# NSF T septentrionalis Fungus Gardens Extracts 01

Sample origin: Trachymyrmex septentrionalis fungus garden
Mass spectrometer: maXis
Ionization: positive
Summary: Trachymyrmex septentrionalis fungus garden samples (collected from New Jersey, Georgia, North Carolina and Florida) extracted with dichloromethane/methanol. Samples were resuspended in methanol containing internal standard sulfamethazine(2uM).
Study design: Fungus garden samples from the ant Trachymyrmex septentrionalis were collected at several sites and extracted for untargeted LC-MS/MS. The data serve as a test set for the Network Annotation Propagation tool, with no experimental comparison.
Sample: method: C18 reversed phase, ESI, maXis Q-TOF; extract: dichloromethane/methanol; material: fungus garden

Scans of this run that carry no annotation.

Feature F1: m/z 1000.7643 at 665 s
strong (>30%): 307.2624
medium (5-30%): 308.2665 351.2882 355.0764 997.6796 998.7200
weak (<5%): 241.1888 261.2248 309.2593 313.2312 333.2793 503.1069 727.1287 996.7520

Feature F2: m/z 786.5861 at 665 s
strong (>30%): 783.5735 784.5735 786.5809
medium (5-30%): 195.0016 207.1444 279.0866 281.1079 283.2662 285.1898 336.1393 591.5291 672.4514 673.4387 710.3112

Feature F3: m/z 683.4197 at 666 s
strong (>30%): 239.0652 327.0776 453.2170 479.2250 523.4659 545.4487 557.2777 605.3992 643.4272 683.4271
medium (5-30%): 353.0841 419.2201 551.3262 579.3630

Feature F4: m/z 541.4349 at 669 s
strong (>30%): 401.2766 541.4348
medium (5-30%): 261.1200 402.2835
weak (<5%): 207.1436 247.1959 279.1379 283.2836 305.0229 323.2052 419.2896 524.4843 537.3784 539.5529

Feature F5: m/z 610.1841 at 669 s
strong (>30%): 239.0949 285.0105 299.0625 355.0712 356.0703
medium (5-30%): 221.0854 240.0931 266.9969 281.0521 286.0116 357.0712 373.0826 400.9816 418.9967

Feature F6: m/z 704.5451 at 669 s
strong (>30%): 245.1169 286.1427 304.1536 322.1631 350.1590 434.2896 435.2904 462.2855 592.4237 684.4232
medium (5-30%): 190.1209 287.1464 685.4220 704.5451

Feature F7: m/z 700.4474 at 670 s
strong (>30%): 434.2891 557.2834 683.4189
medium (5-30%): 286.1436 304.1540 322.1660 453.2170 462.2790 479.2383 523.4756 558.2880 579.3600 605.3781 684.4285

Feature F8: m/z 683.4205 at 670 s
strong (>30%): 327.0789 453.2191 479.2373 523.4671 524.4725 525.4712 545.4543 557.2773 558.2905 579.3621 605.3767 683.4174
medium (5-30%): 353.0944 580.3627

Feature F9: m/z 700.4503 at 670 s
strong (>30%): 557.2844 579.3635 683.4237
medium (5-30%): 286.1434 304.1557 350.1624 353.0929 434.2895 453.2164 479.2308 580.3583 605.3743 606.3802 684.4301

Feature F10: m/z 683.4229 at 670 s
strong (>30%): 353.0975 453.2214 479.2344 523.4677 545.4521 557.2800 579.3610 605.3696 683.4225
medium (5-30%): 327.0752 431.1452 580.3816 606.3688 643.4296

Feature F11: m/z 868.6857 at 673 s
strong (>30%): 307.2638 593.2762
medium (5-30%): 308.2669 533.2544 592.2671 594.2762
weak (<5%): 524.3582 534.2607 865.1022

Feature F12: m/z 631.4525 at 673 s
strong (>30%): 563.4657 564.4662
medium (5-30%): 287.2001 299.2579 355.0726 449.2955 466.2528 515.4473 565.4658 590.4661 628.4619 628.5615 629.4557 629.5540

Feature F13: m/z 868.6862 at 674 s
strong (>30%): 307.2631 593.2747
medium (5-30%): 308.2656 533.2556 592.2656 594.2798
weak (<5%): 351.2949 394.2183 595.2864

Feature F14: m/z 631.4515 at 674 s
strong (>30%): 563.4691
medium (5-30%): 224.0274 309.2028 317.1548 355.0783 356.0630 365.3578 378.3472 540.2575 558.1575 564.4628 565.4620 589.4339 629.5425

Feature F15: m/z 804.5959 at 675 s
strong (>30%): 804.5938
medium (5-30%): 191.1733 255.0750 347.2234 548.4087 558.2846 606.8840 693.4648 746.5006
weak (<5%): 286.2073 311.2466 445.2701 503.3761 618.6055

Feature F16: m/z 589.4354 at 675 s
strong (>30%): 309.1198 449.2810 589.4374
medium (5-30%): 189.0035 195.0696 283.2688 310.3197 332.3075 390.9233 450.2827 490.3046 586.4921 587.4957 587.5376

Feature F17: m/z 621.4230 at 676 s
strong (>30%): 619.4900
medium (5-30%): 218.1075 247.2026 257.2249 270.2710 273.1248 507.3905 519.3367 563.4575 564.4768 565.4676 589.5106 618.4730 619.5911

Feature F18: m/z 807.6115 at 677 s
strong (>30%): 803.6067 804.5958 805.5938 807.6183
medium (5-30%): 247.2141 307.2643 384.3546 395.1938 447.2864 481.2545 575.0300 605.3676 694.4531 804.7063

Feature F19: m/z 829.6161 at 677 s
strong (>30%): 829.6154
medium (5-30%): 308.2651
weak (<5%): 195.0018 207.2068 226.0962 289.2538 307.2594 395.1712 437.2092 513.3750 549.4465 706.4111 827.4513 827.6613

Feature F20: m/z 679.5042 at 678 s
strong (>30%): 523.4750 524.4752 677.3928
medium (5-30%): 185.1335 187.0734 263.2404 282.2768 359.3171 479.2323 495.2647 551.3338 563.4684 607.3860 677.4988

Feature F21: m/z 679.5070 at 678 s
strong (>30%): 495.2691 523.4730 524.4780 551.3279 552.3272 607.3939
medium (5-30%): 291.1313 439.1971 496.2675 497.2757 608.3913 609.4027 663.4683 664.4406

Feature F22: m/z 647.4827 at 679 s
strong (>30%): 187.0742 225.0912
medium (5-30%): 191.1103 197.0925 208.0874 210.0662 227.1032 251.1020 251.1368 253.1189 327.2925 495.4425 644.6177 645.6125

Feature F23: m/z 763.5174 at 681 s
strong (>30%): 760.5778
medium (5-30%): 226.0586 551.3308 552.3306 607.2331 607.3906 608.3911 635.3481 664.3220 664.4529 665.3248 759.5714 761.5673 761.6021

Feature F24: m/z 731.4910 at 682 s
strong (>30%): 686.4420 687.4426
medium (5-30%): 195.1373 204.0968 406.2191 480.2255 495.2752 551.3223 607.3918 608.4033 688.4464 706.3344 712.4741 720.4052

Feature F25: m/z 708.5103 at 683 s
strong (>30%): 495.2665 496.2695 551.3284 552.3303 607.3970 663.4542
medium (5-30%): 301.0786 439.2009 608.3994 609.3898 664.4590
weak (<5%): 422.3401 687.4343 705.4134

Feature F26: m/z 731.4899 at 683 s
strong (>30%): 551.3318 607.3856 686.4349 687.4368 688.4460
medium (5-30%): 495.2643 563.4719 606.3671 608.3945 647.4274 664.4650 689.4459 720.3701 729.5972

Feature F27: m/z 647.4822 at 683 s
strong (>30%): 225.0893 227.1060 251.1063
medium (5-30%): 183.0813 195.0834 196.0862 197.0964 201.1638 209.0972 223.1133 226.1033 239.1066 265.1175 647.4769

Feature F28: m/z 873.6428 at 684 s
strong (>30%): 873.6421
medium (5-30%): 309.2713 593.2764 594.2715 871.5692
weak (<5%): 213.1078 216.1412 291.2267 389.2340 529.4896 588.3610 607.3987 719.4808 734.9205

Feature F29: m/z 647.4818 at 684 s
strong (>30%): 187.0750 217.1933 225.0903 227.1066 239.1086 251.1034
medium (5-30%): 197.0942 201.1630 209.0957 211.0740 221.0940 226.0932 252.1107 644.5428

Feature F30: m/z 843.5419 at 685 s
strong (>30%): 503.2431 565.2440 566.2474
medium (5-30%): 504.2495 521.2468 567.2479
weak (<5%): 522.2578 564.2404 718.6328 839.6263 840.6442 841.5971 843.5424
